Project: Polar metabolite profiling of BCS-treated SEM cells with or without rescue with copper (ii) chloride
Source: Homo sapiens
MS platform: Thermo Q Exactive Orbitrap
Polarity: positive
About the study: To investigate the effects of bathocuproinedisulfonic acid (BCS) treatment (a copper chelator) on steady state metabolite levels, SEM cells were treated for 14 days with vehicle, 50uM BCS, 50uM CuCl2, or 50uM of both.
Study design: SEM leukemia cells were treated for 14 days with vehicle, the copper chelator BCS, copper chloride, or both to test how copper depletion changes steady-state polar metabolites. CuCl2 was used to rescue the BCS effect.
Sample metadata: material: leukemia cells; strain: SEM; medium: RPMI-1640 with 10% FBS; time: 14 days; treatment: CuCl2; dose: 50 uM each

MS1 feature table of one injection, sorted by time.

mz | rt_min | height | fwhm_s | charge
214.082 | 7.17 | 1.6e5 | 10 | -
619.075 | 7.17 | 1.6e5 | 9 | -
165.066 | 7.17 | 1.6e5 | 7 | -
262.092 | 7.17 | 1.5e5 | 7 | -
131.034 | 7.17 | 1.5e5 | 6 | -
366.073 | 7.17 | 1.5e5 | 9 | -
272.076 | 7.17 | 1.4e5 | 10 | -
317.096 | 7.17 | 1.4e5 | 9 | -
198.076 | 7.17 | 1.3e5 | 12 | -
164.092 | 7.17 | 1.3e5 | 15 | -
206.139 | 7.17 | 1.3e5 | 10 | -
239.066 | 7.17 | 1.2e5 | 15 | -
233.077 | 7.17 | 1.2e5 | 9 | -
253.082 | 7.17 | 1.2e5 | 19 | -
211.071 | 7.17 | 1.2e5 | 21 | -
181.049 | 7.17 | 1.1e5 | 10 | -
246.097 | 7.17 | 1.1e5 | 15 | -
456.022 | 7.17 | 1.1e5 | 9 | -
301.102 | 7.17 | 1.1e5 | 9 | -
151.050 | 7.17 | 1.1e5 | 6 | -
299.074 | 7.17 | 1.0e5 | 13 | -
343.064 | 7.17 | 1.0e5 | 9 | -
269.077 | 7.17 | 1.0e5 | 10 | -
304.102 | 7.17 | 9.7e4 | 6 | -
258.060 | 7.17 | 9.0e4 | 10 | -
238.091 | 7.17 | 8.8e4 | 25 | -
159.113 | 7.17 | 8.6e4 | 67 | -
344.096 | 7.17 | 8.2e4 | 10 | -
355.064 | 7.17 | 7.6e4 | 7 | -
127.050 | 7.19 | 7.3e5 | 10 | -
116.066 | 7.19 | 6.6e5 | 15 | -
155.010 | 7.19 | 5.0e5 | 9 | -
123.097 | 7.19 | 4.7e5 | 10 | -
260.076 | 7.19 | 4.6e5 | 12 | -
160.133 | 7.19 | 4.1e5 | 13 | -
242.066 | 7.19 | 3.4e5 | 12 | -
113.023 | 7.19 | 2.9e5 | 10 | -
217.118 | 7.19 | 2.8e5 | 12 | -
121.040 | 7.19 | 2.7e5 | 9 | -
207.062 | 7.19 | 2.1e5 | 7 | -
319.065 | 7.19 | 1.9e5 | 12 | -
170.045 | 7.19 | 1.9e5 | 15 | -
358.112 | 7.19 | 1.5e5 | 7 | -
242.077 | 7.19 | 1.5e5 | 7 | -
187.060 | 7.19 | 1.4e5 | 19 | -
197.044 | 7.19 | 1.4e5 | 9 | -
274.092 | 7.19 | 1.3e5 | 16 | -
561.992 | 7.19 | 1.2e5 | 10 | -
76.088 | 7.19 | 1.1e5 | 9 | -
292.102 | 7.19 | 1.0e5 | 7 | -
139.075 | 7.19 | 9.2e4 | 93 | -
136.039 | 7.19 | 9.0e4 | 7 | -
152.071 | 7.19 | 7.3e4 | 12 | -
161.056 | 7.22 | 4.6e5 | 9 | -
156.102 | 7.22 | 3.7e5 | 18 | -
176.092 | 7.22 | 3.6e5 | 12 | -
446.128 | 7.22 | 1.7e5 | 6 | -
260.112 | 7.22 | 1.2e5 | 12 | -
304.247 | 7.22 | 1.0e5 | 137 | -
166.051 | 7.22 | 1.0e5 | 28 | -
188.128 | 7.22 | 9.2e4 | 140 | -
204.123 | 7.22 | 7.3e4 | 33 | -
612.994 | 7.24 | 2.8e5 | 12 | 1
116.079 | 7.24 | 2.2e5 | 12 | -
117.077 | 7.24 | 1.3e5 | 18 | -
267.084 | 7.24 | 1.0e5 | 50 | -
120.056 | 7.24 | 9.8e4 | 130 | -
428.383 | 7.24 | 9.8e4 | 68 | -
81.045 | 7.24 | 9.2e4 | 172 | -
94.065 | 7.24 | 8.3e4 | 142 | -
146.980 | 7.27 | 6.7e5 | 112 | -
173.092 | 7.27 | 3.2e5 | 15 | -
324.091 | 7.27 | 2.6e5 | 15 | -
422.128 | 7.27 | 1.9e5 | 12 | -
778.509 | 7.27 | 1.8e5 | 16 | -
289.055 | 7.27 | 1.6e5 | 18 | -
203.062 | 7.27 | 1.2e5 | 43 | -
287.013 | 7.27 | 1.2e5 | 6 | -
112.087 | 7.27 | 1.1e5 | 78 | -
115.075 | 7.27 | 9.8e4 | 31 | -
237.148 | 7.27 | 8.8e4 | 7 | -
252.997 | 7.27 | 7.2e4 | 22 | -
327.157 | 7.29 | 4.2e5 | 13 | -
157.097 | 7.29 | 3.4e5 | 16 | -
121.087 | 7.29 | 2.9e5 | 13 | -
329.047 | 7.29 | 2.8e5 | 13 | -
147.092 | 7.29 | 1.9e5 | 65 | -
244.093 | 7.29 | 1.8e5 | 16 | -
231.133 | 7.29 | 1.8e5 | 10 | -
116.680 | 7.29 | 1.6e5 | 9 | -
814.928 | 7.29 | 1.4e5 | 13 | -
247.087 | 7.29 | 1.3e5 | 9 | -
452.321 | 7.29 | 1.2e5 | 53 | -
198.113 | 7.29 | 1.2e5 | 9 | -
237.169 | 7.29 | 1.1e5 | 137 | -
87.104 | 7.29 | 1.1e5 | 12 | -
354.201 | 7.29 | 1.0e5 | 15 | -
396.197 | 7.29 | 9.3e4 | 53 | -
74.072 | 7.29 | 8.5e4 | 12 | -
103.955 | 7.29 | 8.4e4 | 36 | -
389.070 | 7.29 | 7.1e4 | 10 | -
194.048 | 7.32 | 2.3e5 | 19 | -
501.389 | 7.32 | 1.9e5 | 13 | -
115.466 | 7.32 | 1.5e5 | 13 | -
328.109 | 7.32 | 1.2e5 | 56 | -
386.161 | 7.32 | 1.1e5 | 115 | -
498.280 | 7.32 | 9.1e4 | 10 | -
219.019 | 7.32 | 8.8e4 | 6 | -
156.138 | 7.32 | 7.7e4 | 16 | -
136.105 | 7.32 | 7.6e4 | 6 | -
117.068 | 7.34 | 6.5e5 | 9 | -
122.088 | 7.34 | 2.2e5 | 16 | -
378.138 | 7.34 | 1.2e5 | 13 | -
230.077 | 7.34 | 1.1e5 | 19 | -
196.097 | 7.34 | 9.2e4 | 16 | -
779.512 | 7.34 | 9.2e4 | 16 | -
681.477 | 7.34 | 8.8e4 | 51 | -
241.154 | 7.36 | 6.1e5 | 18 | 1
506.346 | 7.36 | 1.2e5 | 16 | -
290.268 | 7.36 | 1.1e5 | 76 | -
522.251 | 7.36 | 1.1e5 | 19 | -
446.979 | 7.36 | 7.9e4 | 12 | -
236.149 | 7.36 | 7.6e4 | 16 | -
327.077 | 7.36 | 7.3e4 | 13 | -
136.112 | 7.39 | 3.3e5 | 311 | -
263.076 | 7.39 | 2.8e5 | 28 | -
125.071 | 7.39 | 2.7e5 | 86 | -
158.092 | 7.39 | 2.1e5 | 16 | -
123.100 | 7.39 | 1.9e5 | 144 | -
276.090 | 7.39 | 8.7e4 | 13 | -
181.122 | 7.39 | 7.7e4 | 27 | -
329.152 | 7.39 | 7.1e4 | 12 | -
178.035 | 7.39 | 7.0e4 | 18 | -
116.076 | 7.41 | 6.4e5 | 18 | -
116.061 | 7.41 | 8.3e4 | 13 | -
174.112 | 7.41 | 7.6e4 | 45 | -
200.055 | 7.44 | 4.7e5 | 13 | -
389.117 | 7.44 | 1.7e5 | 9 | -
150.998 | 7.44 | 9.8e4 | 12 | -
113.035 | 7.46 | 2.4e5 | 22 | -
278.076 | 7.46 | 1.9e5 | 19 | -
303.081 | 7.49 | 6.5e5 | 21 | 1
155.045 | 7.49 | 1.8e5 | 30 | -
207.106 | 7.49 | 1.3e5 | 19 | -
123.080 | 7.49 | 1.0e5 | 52 | -
649.086 | 7.49 | 9.4e4 | 13 | -
456.161 | 7.51 | 1.8e5 | 9 | -
142.097 | 7.51 | 1.3e5 | 39 | -
217.028 | 7.51 | 1.2e5 | 12 | -
465.155 | 7.51 | 1.0e5 | 9 | -
274.055 | 7.51 | 9.5e4 | 10 | -
183.101 | 7.51 | 8.6e4 | 45 | -
354.983 | 7.51 | 6.9e4 | 18 | -
189.123 | 7.54 | 3.7e5 | 13 | -
378.131 | 7.54 | 2.6e5 | 12 | -
164.143 | 7.54 | 1.8e5 | 150 | -
347.096 | 7.54 | 1.2e5 | 18 | -
142.086 | 7.54 | 1.1e5 | 105 | -
325.063 | 7.54 | 9.0e4 | 18 | -
220.101 | 7.54 | 7.6e4 | 15 | -
326.105 | 7.54 | 6.0e4 | 10 | -
119.049 | 7.56 | 7.4e5 | 13 | -
141.066 | 7.56 | 3.8e5 | 19 | -
132.065 | 7.56 | 2.6e5 | 22 | -
285.107 | 7.56 | 2.4e5 | 22 | -
160.097 | 7.56 | 1.6e5 | 149 | -
126.073 | 7.56 | 1.1e5 | 13 | -
200.164 | 7.56 | 8.7e4 | 51 | -
98.077 | 7.56 | 8.2e4 | 7 | -
210.100 | 7.56 | 7.8e4 | 28 | -
183.078 | 7.56 | 7.7e4 | 7 | -
125.107 | 7.56 | 7.3e4 | 39 | -
328.010 | 7.56 | 7.3e4 | 21 | -
114.072 | 7.56 | 7.3e4 | 7 | -
208.170 | 7.56 | 7.1e4 | 34 | -
236.072 | 7.56 | 6.7e4 | 13 | -
150.076 | 7.59 | 3.7e5 | 18 | -
170.096 | 7.59 | 3.5e5 | 782 | 1
129.092 | 7.59 | 2.5e5 | 13 | -
194.113 | 7.59 | 2.1e5 | 13 | -
118.065 | 7.59 | 1.8e5 | 16 | -
155.071 | 7.59 | 1.3e5 | 15 | -
836.905 | 7.59 | 1.1e5 | 24 | -
233.135 | 7.59 | 9.4e4 | 6 | -
121.064 | 7.59 | 8.4e4 | 9 | -
430.239 | 7.59 | 7.5e4 | 7 | -
175.148 | 7.59 | 6.7e4 | 36 | -
282.116 | 7.59 | 6.7e4 | 9 | -
212.102 | 7.61 | 5.8e5 | 13 | -
144.096 | 7.61 | 5.4e5 | 13 | -
153.066 | 7.61 | 5.0e5 | 13 | -
184.108 | 7.61 | 2.1e5 | 19 | -
229.154 | 7.61 | 2.0e5 | 15 | -
201.051 | 7.61 | 1.1e5 | 15 | -
91.054 | 7.61 | 1.1e5 | 27 | -
167.107 | 7.61 | 9.6e4 | 56 | -
137.060 | 7.61 | 9.0e4 | 16 | -
312.126 | 7.61 | 7.3e4 | 28 | -
230.175 | 7.61 | 7.1e4 | 27 | -
226.159 | 7.61 | 6.7e4 | 30 | -
146.081 | 7.64 | 2.0e5 | 30 | -
130.123 | 7.64 | 1.7e5 | 28 | -
186.124 | 7.64 | 1.6e5 | 59 | -
182.072 | 7.64 | 1.2e5 | 12 | -
441.269 | 7.64 | 1.2e5 | 55 | -
370.166 | 7.64 | 1.0e5 | 49 | -
182.092 | 7.64 | 9.5e4 | 10 | -
457.303 | 7.64 | 9.4e4 | 52 | -
198.149 | 7.64 | 8.8e4 | 52 | -
286.248 | 7.64 | 8.6e4 | 27 | -
276.195 | 7.64 | 8.3e4 | 46 | -
253.154 | 7.64 | 7.7e4 | 48 | -
477.367 | 7.64 | 7.7e4 | 31 | -
448.232 | 7.64 | 7.0e4 | 31 | -
760.577 | 7.64 | 6.7e4 | 18 | -
362.156 | 7.64 | 6.6e4 | 25 | -
368.163 | 7.64 | 6.3e4 | 19 | -
252.159 | 7.64 | 6.1e4 | 24 | -
150.128 | 7.66 | 3.1e5 | 287 | -
428.092 | 7.66 | 1.2e5 | 13 | -
428.383 | 7.66 | 8.7e4 | 33 | -
519.259 | 7.66 | 6.3e4 | 42 | -
786.158 | 7.69 | 2.8e5 | 12 | 1
506.171 | 7.69 | 8.3e4 | 9 | -
200.103 | 7.69 | 6.8e4 | 7 | -
170.081 | 7.71 | 7.7e4 | 22 | -
401.987 | 7.74 | 6.9e4 | 10 | -
133.061 | 7.74 | 6.8e4 | 18 | -
175.123 | 7.74 | 6.8e4 | 12 | -
356.166 | 7.74 | 6.4e4 | 27 | -
109.101 | 7.74 | 6.3e4 | 16 | -
178.159 | 7.76 | 2.3e5 | 163 | -
151.050 | 7.76 | 1.1e5 | 27 | -
327.077 | 7.76 | 6.9e4 | 13 | -
177.160 | 7.79 | 4.2e5 | 31 | -
178.134 | 7.79 | 1.7e5 | 31 | -
367.092 | 7.79 | 1.2e5 | 37 | -
161.092 | 7.79 | 1.2e5 | 18 | -
251.988 | 7.79 | 1.0e5 | 31 | -
311.179 | 7.79 | 7.7e4 | 49 | -
192.138 | 7.79 | 7.4e4 | 22 | -
116.107 | 7.79 | 6.5e4 | 15 | -
236.014 | 7.81 | 4.0e5 | 30 | -
89.034 | 7.81 | 2.6e5 | 13 | -
440.942 | 7.81 | 1.7e5 | 42 | -
164.067 | 7.81 | 1.2e5 | 46 | -
430.090 | 7.81 | 1.0e5 | 13 | -
302.243 | 7.81 | 9.9e4 | 46 | -
205.028 | 7.81 | 8.4e4 | 18 | -
316.176 | 7.81 | 7.6e4 | 45 | -
221.085 | 7.81 | 7.4e4 | 19 | -
362.107 | 7.81 | 7.3e4 | 13 | -
169.133 | 7.81 | 6.4e4 | 31 | -
156.029 | 7.84 | 5.7e5 | 13 | -
261.108 | 7.84 | 4.8e5 | 18 | -
123.040 | 7.84 | 1.7e5 | 46 | -
222.134 | 7.84 | 1.5e5 | 7 | -
359.012 | 7.84 | 1.4e5 | 27 | -
265.032 | 7.84 | 8.4e4 | 6 | -
231.061 | 7.84 | 8.0e4 | 30 | -
282.115 | 7.84 | 7.2e4 | 12 | -
141.051 | 7.84 | 6.8e4 | 40 | -
85.028 | 7.84 | 6.0e4 | 15 | -
533.983 | 7.86 | 2.5e5 | 12 | 1
230.113 | 7.86 | 2.4e5 | 15 | -
338.043 | 7.86 | 1.7e5 | 9 | -
202.119 | 7.86 | 7.0e4 | 45 | -
170.129 | 7.89 | 6.3e5 | 27 | -
130.159 | 7.89 | 2.9e5 | 62 | -
449.336 | 7.89 | 1.4e5 | 136 | -
342.102 | 7.89 | 1.0e5 | 25 | -
116.143 | 7.89 | 8.1e4 | 31 | -
247.088 | 7.89 | 8.1e4 | 10 | -
291.118 | 7.89 | 6.0e4 | 10 | -
277.089 | 7.91 | 4.3e5 | 13 | -
144.102 | 7.91 | 2.7e5 | 15 | -
318.128 | 7.91 | 1.9e5 | 10 | -
134.081 | 7.91 | 1.7e5 | 19 | -
176.128 | 7.91 | 8.4e4 | 21 | -
141.091 | 7.91 | 8.4e4 | 43 | -
165.066 | 7.91 | 6.7e4 | 16 | -
213.087 | 7.94 | 5.5e5 | 12 | -
173.092 | 7.96 | 6.2e5 | 15 | -
191.102 | 7.96 | 4.5e5 | 7 | -
229.082 | 7.96 | 3.8e5 | 35 | -
245.113 | 7.96 | 3.3e5 | 13 | -
250.051 | 7.96 | 2.9e5 | 48 | -
391.086 | 7.96 | 1.7e5 | 15 | -
679.094 | 7.96 | 1.1e5 | 10 | -
129.139 | 7.96 | 1.1e5 | 36 | -
202.082 | 7.96 | 9.3e4 | 6 | -
272.134 | 7.96 | 7.6e4 | 9 | -
373.074 | 7.96 | 6.5e4 | 18 | -
75.055 | 7.96 | 6.1e4 | 22 | -
209.003 | 7.98 | 1.6e5 | 16 | -
413.068 | 7.98 | 7.6e4 | 15 | -
379.029 | 7.98 | 6.3e4 | 12 | -
129.102 | 8.01 | 6.4e5 | 84 | -
249.108 | 8.01 | 6.0e5 | 25 | -
394.132 | 8.01 | 1.5e5 | 10 | -
380.147 | 8.01 | 1.3e5 | 10 | -
597.970 | 8.01 | 1.2e5 | 9 | -
250.988 | 8.01 | 8.0e4 | 48 | -
222.097 | 8.03 | 2.7e5 | 61 | -
329.060 | 8.03 | 2.4e5 | 10 | -
297.057 | 8.03 | 2.3e5 | 13 | -
244.129 | 8.03 | 1.9e5 | 13 | -
351.042 | 8.03 | 1.8e5 | 9 | -
212.084 | 8.03 | 1.4e5 | 21 | -
422.030 | 8.03 | 1.0e5 | 9 | -
152.016 | 8.03 | 9.1e4 | 49 | -
313.031 | 8.03 | 8.2e4 | 6 | -
257.066 | 8.06 | 3.7e5 | 15 | -
306.074 | 8.06 | 1.5e5 | 9 | -
220.101 | 8.06 | 1.4e5 | 13 | -
212.103 | 8.06 | 1.1e5 | 15 | -
158.165 | 8.06 | 7.5e4 | 36 | -
299.086 | 8.08 | 8.6e4 | 10 | -
148.097 | 8.11 | 3.9e5 | 15 | -
225.048 | 8.11 | 3.8e5 | 12 | -
144.138 | 8.11 | 3.3e5 | 268 | -
361.053 | 8.11 | 2.5e5 | 10 | -
205.082 | 8.11 | 2.5e5 | 16 | -
213.123 | 8.11 | 1.7e5 | 142 | -
254.108 | 8.11 | 1.5e5 | 129 | -
161.107 | 8.11 | 1.2e5 | 59 | -
142.123 | 8.11 | 1.2e5 | 132 | -
289.102 | 8.11 | 1.1e5 | 22 | -
139.112 | 8.11 | 9.7e4 | 58 | -
215.055 | 8.13 | 6.4e5 | 26 | -
139.050 | 8.13 | 6.3e5 | 13 | -
154.044 | 8.13 | 4.7e5 | 10 | -
121.040 | 8.13 | 3.6e5 | 10 | -
194.117 | 8.13 | 3.4e5 | 225 | -
306.014 | 8.13 | 2.9e5 | 13 | -
159.186 | 8.13 | 2.9e5 | 73 | -
163.075 | 8.13 | 2.4e5 | 753 | -
171.064 | 8.13 | 2.4e5 | 9 | -
358.114 | 8.13 | 2.3e5 | 7 | -
530.116 | 8.13 | 2.1e5 | 6 | -
124.087 | 8.13 | 2.0e5 | 390 | -
174.063 | 8.13 | 1.7e5 | 7 | -
74.023 | 8.13 | 1.4e5 | 9 | -
159.040 | 8.13 | 1.3e5 | 10 | -
173.165 | 8.13 | 1.1e5 | 13 | -
211.097 | 8.13 | 9.9e4 | 45 | -
156.072 | 8.13 | 9.2e4 | 7 | -
143.118 | 8.13 | 8.5e4 | 21 | -
84.044 | 8.16 | 6.9e5 | 22 | -
363.069 | 8.16 | 5.5e5 | 9 | -
532.131 | 8.16 | 5.1e5 | 9 | -
382.069 | 8.16 | 3.4e5 | 9 | -
332.062 | 8.16 | 2.7e5 | 7 | -
304.051 | 8.16 | 2.2e5 | 43 | -
331.043 | 8.16 | 2.0e5 | 19 | -
366.082 | 8.16 | 1.8e5 | 10 | -
211.019 | 8.16 | 1.7e5 | 9 | -
204.063 | 8.16 | 1.7e5 | 7 | -
355.040 | 8.16 | 1.5e5 | 9 | -
262.049 | 8.16 | 1.4e5 | 9 | -
788.609 | 8.16 | 1.2e5 | 24 | -
100.076 | 8.16 | 1.1e5 | 146 | -
80.049 | 8.16 | 9.9e4 | 56 | -
328.103 | 8.18 | 5.7e5 | 13 | -
303.081 | 8.18 | 5.3e5 | 10 | -
178.071 | 8.18 | 5.1e5 | 22 | -
183.040 | 8.18 | 4.7e5 | 10 | -
186.076 | 8.18 | 4.1e5 | 12 | -
501.124 | 8.18 | 3.1e5 | 7 | -
123.055 | 8.18 | 2.6e5 | 21 | -
349.032 | 8.18 | 2.4e5 | 10 | -
403.136 | 8.18 | 2.2e5 | 15 | -
227.066 | 8.18 | 2.1e5 | 26 | -
175.071 | 8.18 | 1.8e5 | 25 | -
234.149 | 8.18 | 1.1e5 | 58 | -
160.060 | 8.21 | 4.2e5 | 16 | -
366.114 | 8.21 | 3.6e5 | 9 | -
471.112 | 8.21 | 2.5e5 | 6 | -
140.071 | 8.21 | 1.9e5 | 9 | -
446.149 | 8.21 | 1.8e5 | 10 | -
325.030 | 8.21 | 1.7e5 | 7 | -
285.013 | 8.23 | 3.6e5 | 9 | -
98.984 | 8.23 | 3.1e5 | 12 | -
302.052 | 8.23 | 2.4e5 | 7 | -
193.047 | 8.23 | 2.4e5 | 18 | -
158.081 | 8.23 | 1.7e5 | 22 | -
173.021 | 8.25 | 6.0e5 | 10 | -
297.097 | 8.25 | 3.2e5 | 9 | -
172.116 | 8.25 | 2.7e5 | 64 | -
344.089 | 8.25 | 2.6e5 | 7 | -
145.061 | 8.25 | 2.3e5 | 21 | -
327.108 | 8.25 | 2.1e5 | 12 | -
259.092 | 8.25 | 2.1e5 | 22 | -
283.042 | 8.25 | 1.8e5 | 18 | -
127.050 | 8.25 | 1.8e5 | 33 | -
287.043 | 8.28 | 4.4e5 | 13 | -
227.102 | 8.28 | 4.2e5 | 16 | -
235.092 | 8.28 | 3.9e5 | 18 | -
172.061 | 8.28 | 3.3e5 | 24 | -
181.037 | 8.28 | 3.1e5 | 12 | -
